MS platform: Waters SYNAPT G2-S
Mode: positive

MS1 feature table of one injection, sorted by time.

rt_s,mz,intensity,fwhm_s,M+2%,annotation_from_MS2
391,177.091,5.2e3,37,-,
391,382.258,4.3e3,29,-,
391,667.363,3.7e3,20,-,
391,137.060,2.6e3,36,-,
391,135.117,2.6e3,37,-,
391,355.135,2.3e3,20,-,
395,448.304,1.4e4,29,-,
395,354.100,1.4e4,16,-,
395,465.171,1.1e4,29,-,
395,553.260,2.4e3,25,-,
395,140.068,2.3e3,275,-,
395,483.218,2.3e3,29,-,
398,314.232,8.9e5,16,-,
398,607.306,1.4e4,20,-,
398,367.135,8.7e3,34,-,
398,411.160,8.1e3,16,-,
398,437.213,6.5e3,16,-,
398,459.217,5.9e3,20,-,
403,355.262,2.8e5,17,-,
403,431.275,7.3e4,20,-,
403,373.272,5.6e4,17,-,
403,338.232,5.2e4,12,-,
403,326.232,1.7e4,12,-,
403,337.251,1.4e4,20,-,
403,451.192,1.1e4,20,-,
403,149.096,6.9e3,17,-,
403,121.101,5.2e3,17,-,
403,616.344,4.8e3,25,-,
403,131.085,4.3e3,17,-,
403,213.146,3.9e3,17,-,
403,241.195,2.8e3,12,-,
403,213.163,2.8e3,17,-,
403,217.158,2.7e3,34,-,
403,118.065,2.3e3,54,-,
407,358.258,2.1e5,13,-,
407,591.311,2.7e4,17,-,
407,219.174,2.2e4,25,-,
407,519.217,1.7e4,17,-,
407,391.135,1.6e4,29,-,
407,518.294,9.4e3,12,-,
407,535.213,8.6e3,41,-,
407,412.283,8.3e3,12,-,
407,257.156,7.2e3,13,-,
407,589.295,6.0e3,17,-,
407,321.166,5.8e3,17,-,
407,165.091,5.6e3,25,-,
407,215.104,3.9e3,20,-,
407,353.192,2.7e3,34,-,
407,161.132,2.5e3,25,-,
407,319.188,2.4e3,17,-,
407,465.209,2.3e3,22,-,
412,535.285,7.2e4,13,-,C27H44NaO9+
412,257.226,3.0e4,20,-,
412,441.207,1.7e4,17,-,
412,275.128,6.6e3,34,-,
412,430.293,4.5e3,12,-,
412,485.233,3.7e3,20,-,
412,323.182,2.3e3,17,-,
415,328.247,2.4e5,17,-,
415,209.117,8.8e4,12,-,
415,415.192,4.4e4,17,-,
415,291.119,2.2e4,41,-,
415,261.109,1.6e4,17,-,
415,251.127,1.0e4,20,-,
415,340.247,7.2e3,15,-,
415,239.161,3.7e3,29,-,
415,172.975,3.3e3,20,-,
415,303.194,2.5e3,17,-,
415,193.121,2.5e3,32,-,
420,489.244,2.6e4,32,-,
420,255.210,2.4e4,15,-,
420,393.150,9.0e3,15,-,
420,413.177,8.8e3,17,-,
420,449.176,5.0e3,37,-,
420,163.148,3.0e3,15,-,
420,523.249,2.4e3,37,-,
420,233.153,2.3e3,29,-,
424,384.273,1.5e4,33,-,
424,533.269,1.1e4,29,-,
424,353.246,6.2e3,20,-,
427,414.299,7.1e4,15,-,
427,339.267,3.3e3,15,-,
427,631.343,2.9e3,17,-,
432,355.262,2.2e4,17,-,
432,373.273,7.6e3,28,-,
432,513.266,5.0e3,17,-,
432,250.177,4.1e3,12,-,
435,443.224,1.0e4,13,-,
435,591.312,9.6e3,17,-,
435,357.278,8.6e3,32,-,
435,383.166,3.6e3,17,-,
435,455.224,2.4e3,20,-,
440,271.188,3.5e3,13,-,
440,395.167,2.9e3,16,-,
444,288.289,7.4e4,13,-,
444,419.201,2.3e3,16,-,
448,416.315,1.0e4,20,-,
448,558.245,3.0e3,15,-,
448,268.262,2.8e3,12,-,
448,277.141,2.3e3,15,-,
